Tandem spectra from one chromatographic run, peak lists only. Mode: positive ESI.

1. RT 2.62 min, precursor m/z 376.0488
86.0502:7 116.0106:4 120.0201:31 136.0070:8 185.0765:6 217.0324:17 229.0464:100 230.0495:9 245.0113:18 263.0161:5 376.0478:30

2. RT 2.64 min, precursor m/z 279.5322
86.0462:6 98.0045:5 120.0178:100 121.0201:14 125.9902:4 135.0358:7 166.0022:32 167.0344:5 169.0503:7 171.0613:24 182.0275:7 183.0403:23 197.0336:8 199.0453:26 200.0407:7 263.0091:10 264.0167:6

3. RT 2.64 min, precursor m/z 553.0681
171.0628:5 200.0401:12 228.0218:6 229.0425:25 263.0109:40 325.0298:4 326.0493:100 327.0519:17 360.0178:92

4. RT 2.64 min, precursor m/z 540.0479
86.0478:26 125.9901:7 141.0293:7 155.0389:17 167.0310:5 183.0218:10 183.0576:14 195.0154:7 200.0394:63 201.0247:6 201.0407:7 211.0394:11 215.0332:100 216.0347:15 228.0229:19 294.0371:7 308.0465:8 316.0335:7 391.0426:5 409.0407:4 418.0359:5 537.0432:6

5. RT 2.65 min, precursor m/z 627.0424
120.0166:7 127.0192:14 155.0014:23 217.0247:15 229.0400:55 230.0430:6 245.0060:8 286.0346:18 360.0144:5 383.0406:100 384.0439:19 399.0072:6 530.0358:5 627.0425:91

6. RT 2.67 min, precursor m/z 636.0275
86.0466:6 116.0078:15 120.0162:30 136.0042:18 233.0121:55 233.0485:10 234.0156:7 260.9939:55 261.0296:9 261.9954:7 278.9963:10 358.0358:14 376.0021:100 377.0050:23 493.0395:8 521.0203:11 636.0276:10

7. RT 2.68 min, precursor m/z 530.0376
120.0164:6 127.0189:19 155.0014:22 229.0407:100 230.0429:15 274.0190:4 302.0011:13 376.0388:9 399.0070:5 530.0376:19

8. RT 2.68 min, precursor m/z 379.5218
83.9956:28 86.0472:14 101.9982:59 118.0225:91 120.0162:46 141.0287:24 143.0434:63 169.0105:21 171.0260:47 183.0200:15 199.0081:21 217.0255:100 218.0270:16 226.9893:81 229.0029:37 245.0082:93 268.0308:47 316.0131:12 326.0120:17 342.0135:14 344.0103:78 345.0154:14

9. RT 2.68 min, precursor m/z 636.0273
86.0469:10 116.0074:14 120.0163:28 136.0039:19 155.0012:4 229.0415:5 233.0129:49 233.0474:14 234.0174:5 244.0079:15 260.9937:62 261.0286:9 261.9977:9 278.9963:11 358.0349:14 376.0020:100 377.0068:24 493.0401:6 521.0204:10 522.0249:6 636.0265:10

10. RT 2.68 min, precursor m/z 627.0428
120.0168:8 127.0193:16 155.0023:20 183.0556:4 217.0241:13 229.0403:48 230.0415:6 245.0034:6 263.0093:5 286.0348:13 326.0464:4 360.0149:15 383.0407:94 384.0435:22 399.0041:6 530.0356:8 627.0439:100

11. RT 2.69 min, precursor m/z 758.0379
120.0171:6 171.0246:10 199.0075:24 217.0252:34 226.9904:38 229.0036:22 229.0405:17 245.0052:19 247.0042:8 268.0321:7 344.0129:100 345.0157:13 387.0488:5 415.0306:13 491.0060:7 530.0397:8 588.0153:95 589.0179:30 590.0197:5 659.0130:5 756.0275:5 758.0364:89

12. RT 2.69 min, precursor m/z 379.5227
83.9959:29 86.0460:55 101.9989:54 118.0227:80 120.0160:63 143.0430:49 169.0529:16 171.0254:51 183.0210:22 199.0050:34 217.0247:92 226.9873:100 229.0071:38 229.0341:26 230.0441:15 244.0086:25 245.0088:78 245.0406:13 246.0087:14 268.0335:62 273.0303:16 344.0131:78

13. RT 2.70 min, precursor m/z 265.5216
86.0097:7 86.0478:49 115.0216:12 120.0175:32 121.0207:7 127.0193:63 128.0224:14 129.9783:10 132.0325:29 133.0401:8 138.0081:13 155.0006:100 156.0091:11 183.0481:8 186.0103:23 192.9834:10 214.0241:10 219.0719:7 222.0471:8 229.0414:11 256.0218:11 262.8396:8

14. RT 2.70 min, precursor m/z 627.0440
120.0161:5 127.0199:12 155.0014:21 183.0573:4 215.0316:3 217.0241:10 228.0204:3 229.0409:35 230.0029:3 230.0434:7 244.0081:4 245.0038:5 263.0113:4 286.0331:11 326.0474:5 360.0173:14 383.0407:60 384.0445:9 399.0103:3 530.0385:4 627.0435:100

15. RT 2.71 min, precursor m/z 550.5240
127.0194:4 136.0040:23 155.0023:19 183.0573:10 212.9801:9 217.0253:14 229.0410:5 229.9995:100 231.0014:9 235.0276:15 245.0065:7 252.0092:4 263.0081:8 326.0528:5 337.0583:11 365.0389:15

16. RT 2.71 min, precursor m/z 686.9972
86.0478:8 120.0170:16 157.0164:9 166.9953:10 170.9880:8 184.9992:9 207.0083:9 211.9968:12 215.0279:8 216.9724:13 229.0405:100 229.9948:14 230.0439:12 287.9793:11 308.9944:11 312.0384:9 326.0490:10 356.0429:8 440.0383:23 441.0352:8 533.9605:9 685.0366:10

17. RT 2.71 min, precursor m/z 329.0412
86.0470:9 98.0055:9 116.0057:6 120.0159:61 121.0202:12 166.0042:18 167.0025:8 169.0486:27 170.0513:7 171.0613:100 172.0648:11 184.0464:66 197.0284:28 198.0350:7 199.0440:80 263.0098:41 279.0368:8 280.0613:10 296.0524:22 297.0476:8 298.0659:59 324.0299:10

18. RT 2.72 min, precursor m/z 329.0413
98.0058:14 120.0162:64 121.0210:14 136.0414:8 165.9999:33 167.0339:14 168.0310:8 169.0466:20 171.0601:100 184.0453:26 197.0292:16 198.0354:9 199.0439:93 200.0480:9 263.0083:33 279.0369:13 280.0556:7 296.0539:29 297.0540:8 298.0655:44 299.0613:10 324.0316:18

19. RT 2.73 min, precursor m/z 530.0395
120.0170:11 127.0189:21 155.0027:29 229.0415:100 230.0438:12 284.0022:4 302.0016:8 376.0375:7 399.0088:4 530.0388:18

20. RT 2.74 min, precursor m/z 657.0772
171.0629:6 199.0447:7 263.0098:23 360.0161:100 361.0182:22 459.0372:11 657.0773:15

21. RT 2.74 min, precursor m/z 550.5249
120.0162:5 127.0185:5 136.0049:25 155.0022:17 183.0568:10 212.9812:11 217.0258:14 229.9996:100 231.0026:11 235.0284:17 245.0078:8 263.0098:11 326.0469:11 337.0603:13 360.0146:5 365.0404:21 366.0399:6 399.0048:5

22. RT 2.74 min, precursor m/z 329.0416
86.0486:14 116.0074:8 120.0157:60 166.0001:24 167.0293:11 169.0498:13 171.0620:66 184.0488:40 197.0281:12 199.0449:100 200.0516:8 218.0290:7 244.0145:7 244.9878:8 245.0105:8 263.0079:27 280.0580:8 296.0518:14 297.0436:7 298.0654:51 299.0700:13 324.0313:17

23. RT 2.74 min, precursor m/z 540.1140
86.0468:25 169.0473:6 185.0721:13 195.0136:4 197.0289:6 213.0533:28 215.0325:100 216.0330:6 229.0415:5 263.0038:12 264.0137:6 326.0842:10 328.0607:21 330.9977:5 360.0160:23 540.1163:4

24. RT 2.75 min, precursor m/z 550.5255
86.0478:11 116.0088:9 120.0169:7 127.0178:6 136.0048:23 155.0023:28 183.0571:23 211.0408:8 212.9807:8 215.0328:10 217.0253:21 229.0413:18 229.9989:100 231.0018:14 235.0284:10 245.0033:11 263.0110:9 326.0460:32 337.0617:9 360.0102:7 365.0421:18 366.0479:7

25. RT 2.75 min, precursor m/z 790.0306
86.0473:3 120.0169:17 127.0199:8 136.0050:21 155.0010:16 183.0573:4 217.0253:9 229.0417:40 230.0419:6 233.0154:11 245.0068:7 260.9959:12 286.0354:19 287.0406:3 360.0174:4 383.0430:20 384.0504:3 389.9915:6 407.9988:4 530.0441:5 787.0545:3 790.0262:100

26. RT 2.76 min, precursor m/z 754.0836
169.0482:25 197.0300:36 263.0094:29 296.0535:13 344.0163:7 360.0157:100 361.0214:21 395.0744:15 459.0367:6 492.0763:6 588.0221:6 754.0840:100

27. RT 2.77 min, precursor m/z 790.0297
120.0160:12 127.0210:6 136.0042:18 137.0096:4 155.0009:19 183.0580:4 215.0340:3 217.0270:9 229.0419:38 230.0455:3 233.0121:11 245.0089:4 260.9960:10 286.0340:19 287.0414:3 337.0656:4 360.0167:3 362.0109:3 383.0436:17 384.0466:4 530.0441:3 790.0314:100

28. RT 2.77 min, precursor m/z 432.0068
86.0492:11 103.9955:12 116.0080:18 117.0118:5 118.0240:7 120.0190:6 136.0207:5 175.9869:7 185.0741:11 215.0332:4 217.0259:5 226.9927:7 229.0083:6 229.0410:100 244.9861:5 247.9693:5 287.0359:5 314.9909:4 325.0251:4 344.0206:6 430.4841:4

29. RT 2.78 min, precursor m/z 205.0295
109.0455:3 115.9687:3 178.0309:40 179.0332:4 196.0338:4 205.0302:100

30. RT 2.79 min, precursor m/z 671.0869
86.0463:4 125.9885:5 185.0713:6 213.0555:6 217.0275:5 229.0427:5 263.0098:33 264.0108:5 279.0349:6 360.0168:100 361.0179:20 459.0374:10 473.0485:25 474.0512:8 671.0876:19

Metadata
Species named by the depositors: Homo sapiens
Mass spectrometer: maXis
Sample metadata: medium: tryptic soy broth; extract: SPE, 100% methanol elution; strain: Campylobacter coli JV20; setting: aerobic; method: C18 reverse phase, positive ESI, maXis Impact HD; material: culture supernatant
Project: HMP cultures full set
Repository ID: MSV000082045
